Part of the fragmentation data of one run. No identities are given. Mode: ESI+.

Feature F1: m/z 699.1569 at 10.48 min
696.803 (41)
696.473 (58)
696.122 (45)
679.468 (29)
621.419 (44)
559.516 (61)
505.336 (34)
496.330 (28)
447.284 (31)
438.805 (31)
438.285 (29)
417.264 (32)
380.251 (41)
313.198 (43)
206.142 (30)
117.091 (72)
87.044 (100)
81.031 (51)

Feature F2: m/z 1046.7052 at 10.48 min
1046.699 (100)
1044.999 (2)
1044.730 (16)
1044.231 (22)
1042.768 (3)
1024.698 (5)
1024.196 (5)
911.616 (5)
854.595 (3)
795.548 (3)
737.495 (3)
621.413 (6)
563.359 (2)
545.374 (3)
200.122 (3)
175.137 (3)
87.044 (14)
81.032 (3)

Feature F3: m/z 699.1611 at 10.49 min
696.472 (100)
679.460 (47)
621.414 (56)
563.371 (44)
560.522 (63)
525.355 (45)
505.330 (73)
497.339 (43)
467.311 (57)
447.290 (59)
417.255 (71)
409.270 (57)
331.223 (47)
267.176 (55)
233.174 (43)
175.136 (69)
117.091 (61)
99.080 (52)

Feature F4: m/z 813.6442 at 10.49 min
813.643 (100)
812.064 (8)
811.608 (7)
811.469 (3)
811.089 (4)
810.712 (3)
809.552 (3)
755.522 (3)
728.981 (3)
706.147 (3)
702.505 (3)
701.511 (5)
559.517 (3)
417.240 (3)
283.266 (8)
175.135 (4)
101.072 (4)
81.031 (3)

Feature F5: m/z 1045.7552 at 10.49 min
1045.751 (100)
1044.222 (43)
1024.712 (39)
1024.205 (39)
1023.706 (25)
853.599 (19)
796.552 (15)
795.537 (35)
737.501 (27)
679.468 (28)
563.380 (27)
337.096 (18)
319.207 (16)
233.180 (17)
117.094 (20)
99.080 (17)
87.046 (35)
81.031 (21)

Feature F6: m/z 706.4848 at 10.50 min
706.485 (100)
704.831 (7)
704.492 (7)
704.147 (3)
703.826 (3)
467.306 (3)
447.292 (2)
389.248 (2)
366.137 (3)
365.137 (13)
325.220 (2)
247.831 (2)
186.125 (3)
175.134 (2)
117.090 (4)
99.079 (3)
87.046 (3)
81.031 (2)

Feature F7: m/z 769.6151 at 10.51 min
769.613 (100)
767.746 (5)
767.591 (8)
767.526 (7)
766.682 (3)
766.620 (4)
766.495 (4)
765.687 (5)
736.744 (4)
485.332 (4)
439.286 (3)
376.379 (4)
365.144 (6)
313.195 (4)
294.191 (3)
283.260 (3)
194.122 (3)
101.070 (4)

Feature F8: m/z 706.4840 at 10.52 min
706.484 (100)
704.832 (7)
704.494 (9)
704.143 (3)
699.161 (2)
679.457 (2)
621.416 (3)
447.287 (2)
438.288 (2)
366.140 (3)
365.137 (8)
267.178 (3)
247.828 (3)
244.165 (3)
175.135 (3)
117.091 (3)
99.080 (2)
81.031 (2)

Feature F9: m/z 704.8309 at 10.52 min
704.829 (45)
679.456 (33)
621.417 (23)
505.335 (21)
447.294 (25)
438.287 (32)
409.264 (19)
366.139 (25)
365.136 (100)
325.214 (21)
305.871 (20)
247.829 (26)
244.166 (19)
233.176 (21)
186.125 (19)
117.089 (27)
87.044 (22)
81.031 (20)

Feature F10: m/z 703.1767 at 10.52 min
679.463 (61)
621.415 (38)
563.376 (37)
505.331 (49)
496.329 (47)
467.313 (48)
447.289 (31)
438.292 (36)
417.261 (30)
409.267 (45)
389.247 (47)
365.133 (100)
331.225 (34)
186.123 (42)
175.134 (36)
117.090 (53)
87.044 (54)
81.031 (31)

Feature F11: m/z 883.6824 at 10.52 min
883.682 (100)
881.679 (8)
881.484 (4)
881.249 (3)
880.938 (8)
880.738 (3)
880.603 (11)
880.264 (8)
880.090 (3)
879.921 (14)
879.599 (11)
803.227 (4)
802.883 (5)
706.147 (6)
599.427 (4)
310.284 (4)
309.282 (4)
223.133 (3)

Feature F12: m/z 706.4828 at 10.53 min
706.483 (100)
704.829 (8)
704.487 (7)
679.461 (2)
621.419 (3)
496.330 (2)
467.308 (2)
447.294 (3)
438.288 (2)
365.134 (10)
325.216 (2)
305.870 (3)
267.175 (2)
186.125 (2)
175.132 (2)
117.090 (2)
99.079 (3)
87.044 (2)

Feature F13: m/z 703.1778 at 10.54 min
679.456 (59)
621.418 (46)
563.374 (40)
505.334 (49)
467.313 (39)
447.287 (59)
438.284 (63)
389.251 (77)
365.135 (100)
325.218 (74)
247.827 (50)
233.173 (48)
215.146 (39)
186.124 (54)
175.132 (49)
117.091 (98)
99.081 (57)
87.044 (41)

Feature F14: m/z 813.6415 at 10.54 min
813.641 (100)
812.059 (5)
811.629 (2)
811.561 (4)
810.694 (3)
810.626 (3)
810.551 (2)
809.683 (5)
809.561 (3)
724.713 (3)
284.268 (5)
283.259 (5)
267.183 (2)
221.141 (3)
203.133 (2)
117.092 (5)
101.070 (3)
87.044 (6)

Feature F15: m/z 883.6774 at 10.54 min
883.681 (100)
881.689 (10)
881.599 (6)
881.251 (5)
881.111 (4)
880.952 (6)
880.601 (24)
880.544 (5)
880.274 (12)
879.927 (24)
879.743 (7)
879.581 (20)
861.266 (5)
860.942 (8)
802.875 (11)
597.411 (8)
309.279 (13)
101.072 (5)

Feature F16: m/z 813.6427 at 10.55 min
813.643 (100)
812.046 (3)
811.669 (2)
811.603 (4)
811.223 (2)
809.696 (3)
791.549 (2)
706.485 (3)
533.325 (2)
500.308 (2)
337.105 (4)
284.269 (4)
283.268 (3)
226.947 (2)
117.091 (3)
115.077 (3)
87.043 (6)
81.032 (2)

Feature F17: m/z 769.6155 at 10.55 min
769.616 (100)
768.029 (2)
767.784 (2)
767.603 (4)
767.561 (2)
767.502 (3)
766.626 (3)
766.175 (3)
765.610 (4)
749.836 (3)
723.767 (2)
706.822 (2)
640.710 (2)
469.274 (2)
391.005 (2)
284.268 (4)
210.126 (2)
200.123 (2)

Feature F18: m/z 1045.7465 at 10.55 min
1045.754 (100)
1044.224 (52)
1038.708 (14)
1036.708 (12)
970.665 (11)
911.621 (18)
853.584 (28)
795.541 (33)
737.505 (34)
679.474 (25)
621.426 (22)
563.365 (18)
505.334 (21)
447.286 (17)
389.242 (13)
365.133 (14)
331.212 (13)
87.043 (38)

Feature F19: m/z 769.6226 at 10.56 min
769.616 (100)
767.783 (3)
767.626 (5)
767.566 (3)
767.266 (4)
767.037 (3)
766.663 (6)
766.595 (4)
766.527 (3)
766.025 (3)
765.658 (3)
765.602 (4)
706.476 (5)
485.353 (5)
284.269 (4)
200.131 (2)
115.081 (3)
101.070 (4)

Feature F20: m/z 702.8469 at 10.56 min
679.466 (75)
621.422 (69)
563.375 (58)
505.336 (91)
496.329 (64)
467.813 (47)
467.311 (55)
447.294 (77)
438.790 (50)
438.288 (85)
409.267 (52)
389.252 (64)
365.137 (100)
325.217 (56)
273.184 (42)
247.832 (43)
117.090 (71)
81.030 (48)

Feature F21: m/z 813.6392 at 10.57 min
813.647 (100)
811.926 (2)
811.733 (2)
811.583 (7)
810.929 (2)
810.695 (3)
810.633 (3)
809.695 (5)
809.580 (3)
745.575 (2)
706.825 (2)
706.486 (4)
429.273 (3)
379.262 (2)
284.267 (6)
283.268 (3)
258.164 (3)
87.044 (4)

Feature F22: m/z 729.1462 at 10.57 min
727.602 (9)
727.529 (10)
727.471 (51)
726.588 (22)
726.522 (9)
726.158 (10)
725.820 (22)
725.583 (50)
725.483 (44)
725.179 (13)
707.486 (21)
707.153 (19)
706.819 (71)
706.486 (100)
706.151 (61)
687.440 (14)
686.439 (37)
685.441 (63)

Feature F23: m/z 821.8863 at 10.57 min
821.889 (100)
820.230 (49)
819.897 (23)
819.664 (7)
819.588 (10)
819.067 (9)
818.572 (14)
818.054 (8)
803.892 (18)
803.555 (16)
803.227 (33)
802.882 (25)
802.213 (7)
337.108 (8)
334.894 (7)
157.109 (8)
101.070 (10)
87.046 (12)

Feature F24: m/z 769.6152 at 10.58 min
769.614 (100)
768.012 (2)
767.949 (2)
767.554 (5)
767.280 (2)
766.523 (3)
765.656 (4)
707.162 (3)
706.810 (3)
706.492 (2)
706.156 (4)
706.122 (3)
513.378 (3)
485.331 (2)
337.103 (3)
283.265 (4)
267.845 (2)
101.069 (5)

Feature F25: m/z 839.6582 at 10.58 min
839.654 (100)
837.556 (6)
837.038 (3)
836.607 (5)
836.562 (3)
835.655 (7)
835.590 (5)
822.223 (3)
812.885 (3)
725.587 (3)
706.817 (3)
706.159 (3)
682.622 (3)
670.464 (4)
457.272 (3)
365.143 (3)
310.284 (4)
309.277 (9)

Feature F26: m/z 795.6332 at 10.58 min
795.630 (100)
793.493 (36)
747.492 (9)
737.499 (12)
554.378 (16)
525.350 (15)
505.332 (10)
496.328 (11)
467.314 (10)
447.287 (9)
438.790 (10)
409.267 (10)
267.174 (10)
215.147 (11)
175.135 (13)
157.125 (13)
117.090 (14)
87.044 (13)

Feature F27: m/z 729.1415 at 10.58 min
727.593 (15)
727.547 (10)
727.472 (35)
726.598 (44)
726.491 (23)
726.164 (14)
725.833 (33)
725.590 (68)
725.486 (32)
725.142 (18)
707.495 (14)
707.151 (24)
706.814 (32)
706.485 (90)
706.149 (100)
687.436 (10)
686.436 (34)
685.434 (89)

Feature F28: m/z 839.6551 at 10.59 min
839.656 (100)
837.703 (2)
837.667 (4)
837.585 (4)
837.536 (3)
837.239 (3)
836.635 (2)
835.725 (3)
835.699 (3)
822.208 (4)
820.560 (3)
784.304 (3)
706.821 (4)
563.406 (3)
337.112 (4)
310.280 (7)
309.282 (8)
233.180 (3)

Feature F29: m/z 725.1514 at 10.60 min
725.151 (65)
723.542 (13)
723.150 (10)
722.571 (9)
722.479 (8)
721.479 (15)
707.155 (24)
706.820 (47)
706.484 (68)
706.149 (94)
699.489 (8)
686.435 (30)
685.437 (100)
401.221 (11)
389.243 (12)
340.897 (9)
117.087 (10)
87.043 (29)

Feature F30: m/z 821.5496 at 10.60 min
821.550 (100)
819.902 (31)
819.627 (12)
819.550 (6)
818.919 (12)
818.585 (7)
818.189 (7)
817.599 (6)
804.214 (10)
803.884 (23)
803.553 (25)
803.219 (28)
802.885 (10)
706.146 (10)
554.378 (5)
337.099 (7)
233.175 (5)
203.128 (8)

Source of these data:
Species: Homo sapiens
Instrument: maXis
Preparation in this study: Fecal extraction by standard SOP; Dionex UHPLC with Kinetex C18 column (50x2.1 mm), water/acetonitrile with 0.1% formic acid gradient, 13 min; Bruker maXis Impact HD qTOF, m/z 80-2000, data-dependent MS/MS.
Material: feces
Dataset: Danone fermentation study
Keywords: fecal, fermentation, fermented foods
